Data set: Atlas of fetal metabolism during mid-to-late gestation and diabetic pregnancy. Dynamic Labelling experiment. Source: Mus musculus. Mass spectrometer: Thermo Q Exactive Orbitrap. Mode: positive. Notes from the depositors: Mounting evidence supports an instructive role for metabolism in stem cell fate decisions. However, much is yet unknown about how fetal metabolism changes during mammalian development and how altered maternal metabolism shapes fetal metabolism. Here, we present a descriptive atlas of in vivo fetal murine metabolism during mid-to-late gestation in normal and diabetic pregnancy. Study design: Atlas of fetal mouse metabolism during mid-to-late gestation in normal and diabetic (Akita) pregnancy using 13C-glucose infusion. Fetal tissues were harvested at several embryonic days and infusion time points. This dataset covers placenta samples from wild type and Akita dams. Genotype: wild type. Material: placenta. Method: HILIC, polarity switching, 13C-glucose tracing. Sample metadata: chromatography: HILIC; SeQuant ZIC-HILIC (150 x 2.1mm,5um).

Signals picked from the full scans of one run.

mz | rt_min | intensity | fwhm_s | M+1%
118.0686 | 12.83 | 3.8e3 | 89 | -
280.9828 | 12.88 | 6.4e3 | 139 | -
334.9100 | 12.88 | 5.8e3 | 143 | -
117.9597 | 12.88 | 4.4e3 | 84 | -
156.1382 | 12.88 | 4.0e3 | 170 | -
221.0167 | 12.88 | 4.0e3 | 124 | -
155.1177 | 12.88 | 3.8e3 | 43 | -
399.1433 | 12.88 | 3.3e3 | 46 | -
88.0220 | 12.88 | 3.2e3 | 16 | -
130.0862 | 12.94 | 9.5e4 | 43 | -
119.0855 | 12.94 | 7.7e3 | 43 | -
383.8752 | 12.94 | 4.0e3 | 81 | -
98.0716 | 12.94 | 3.5e3 | 40 | -
182.1174 | 12.94 | 3.4e3 | 108 | -
254.1743 | 12.94 | 3.0e3 | 20 | -
252.1626 | 13.00 | 2.9e4 | 20 | 21
113.1092 | 13.00 | 6.7e3 | 20 | -
663.9659 | 13.00 | 3.5e3 | 98 | -
258.1096 | 13.05 | 3.0e4 | 13 | -
202.0682 | 13.05 | 1.8e4 | 140 | -
118.0820 | 13.05 | 6.5e3 | 134 | -
120.0809 | 13.05 | 3.5e3 | 26 | -
120.1020 | 13.10 | 6.4e4 | 150 | -
209.0685 | 13.10 | 2.5e4 | 97 | -
112.1090 | 13.10 | 1.2e4 | 92 | -
318.9381 | 13.10 | 1.1e4 | 146 | -
313.9825 | 13.10 | 6.7e3 | 116 | -
154.1224 | 13.10 | 5.2e3 | 282 | -
102.1280 | 13.10 | 5.2e3 | 166 | -
144.1381 | 13.10 | 4.3e3 | 121 | -
346.9810 | 13.10 | 4.2e3 | 54 | -
414.8760 | 13.10 | 4.0e3 | 54 | -
291.1696 | 13.10 | 3.6e3 | 61 | -
214.1795 | 13.10 | 3.4e3 | 36 | -
450.0092 | 13.10 | 3.3e3 | 44 | -
197.1169 | 13.10 | 3.0e3 | 26 | -
151.0752 | 13.10 | 3.0e3 | 47 | -
193.0945 | 13.16 | 1.0e5 | 107 | 10
304.8987 | 13.16 | 2.1e4 | 153 | -
261.1205 | 13.16 | 1.7e4 | 90 | -
212.0809 | 13.16 | 1.7e4 | 127 | -
382.8757 | 13.16 | 1.6e4 | 156 | -
256.9831 | 13.16 | 1.3e4 | 149 | -
252.0481 | 13.16 | 1.1e4 | 114 | -
322.9096 | 13.16 | 9.9e3 | 149 | -
274.9934 | 13.16 | 9.5e3 | 133 | -
338.9072 | 13.16 | 8.7e3 | 130 | -
300.9277 | 13.16 | 7.9e3 | 139 | -
335.1567 | 13.16 | 7.1e3 | 134 | -
100.0873 | 13.16 | 6.9e3 | 159 | -
179.9901 | 13.16 | 6.6e3 | 196 | -
309.1648 | 13.16 | 6.3e3 | 49 | -
515.9857 | 13.16 | 5.8e3 | 140 | -
212.1143 | 13.16 | 5.4e3 | 33 | -
238.1794 | 13.16 | 4.7e3 | 466 | -
312.9437 | 13.16 | 4.5e3 | 78 | -
246.9212 | 13.16 | 4.3e3 | 104 | -
332.1611 | 13.16 | 4.2e3 | 23 | -
130.1226 | 13.16 | 4.2e3 | 30 | -
186.1489 | 13.16 | 4.1e3 | 46 | -
365.1042 | 13.16 | 4.0e3 | 51 | -
474.8924 | 13.16 | 3.9e3 | 26 | -
336.1798 | 13.16 | 3.9e3 | 61 | -
279.1005 | 13.16 | 3.7e3 | 60 | -
183.1379 | 13.16 | 3.6e3 | 30 | -
116.1071 | 13.16 | 3.5e3 | 80 | -
317.9962 | 13.16 | 3.3e3 | 16 | -
200.2006 | 13.16 | 3.3e3 | 60 | -
130.0321 | 13.16 | 2.9e3 | 41 | -
259.1685 | 13.21 | 3.4e3 | 13 | -
89.1077 | 13.27 | 4.7e4 | 49 | -
278.9024 | 13.32 | 1.2e4 | 149 | -
311.9442 | 13.37 | 2.1e4 | 146 | -
421.1722 | 13.37 | 7.6e3 | 170 | -
92.0710 | 13.37 | 4.7e3 | 84 | -
332.1844 | 13.37 | 3.8e3 | 111 | -
402.8752 | 13.37 | 3.6e3 | 44 | -
131.1179 | 13.37 | 3.5e3 | 26 | -
240.1224 | 13.37 | 3.2e3 | 31 | -
132.0767 | 13.43 | 7.2e4 | 60 | -
147.0762 | 13.43 | 2.2e4 | 60 | -
545.9969 | 13.43 | 5.6e3 | 124 | -
335.9439 | 13.43 | 5.0e3 | 104 | -
434.0373 | 13.43 | 4.5e3 | 99 | -
261.1590 | 13.43 | 3.9e3 | 71 | -
195.1378 | 13.43 | 3.6e3 | 30 | -
209.0596 | 13.43 | 3.4e3 | 55 | -
120.0809 | 13.43 | 3.1e3 | 58 | -
258.2425 | 13.43 | 3.1e3 | 23 | -
313.9330 | 13.43 | 3.0e3 | 31 | -
496.8688 | 13.49 | 3.8e3 | 94 | -
120.0557 | 13.49 | 2.9e3 | 14 | -
300.1941 | 13.55 | 4.9e3 | 91 | -
117.0911 | 13.55 | 4.0e3 | 67 | -
334.9600 | 13.55 | 3.4e3 | 57 | -
212.0601 | 13.60 | 4.3e3 | 38 | -
103.9558 | 13.60 | 4.0e3 | 37 | -
556.8527 | 13.60 | 3.5e3 | 41 | -
292.0348 | 13.60 | 3.2e3 | 41 | -
130.1226 | 13.66 | 4.3e3 | 34 | -
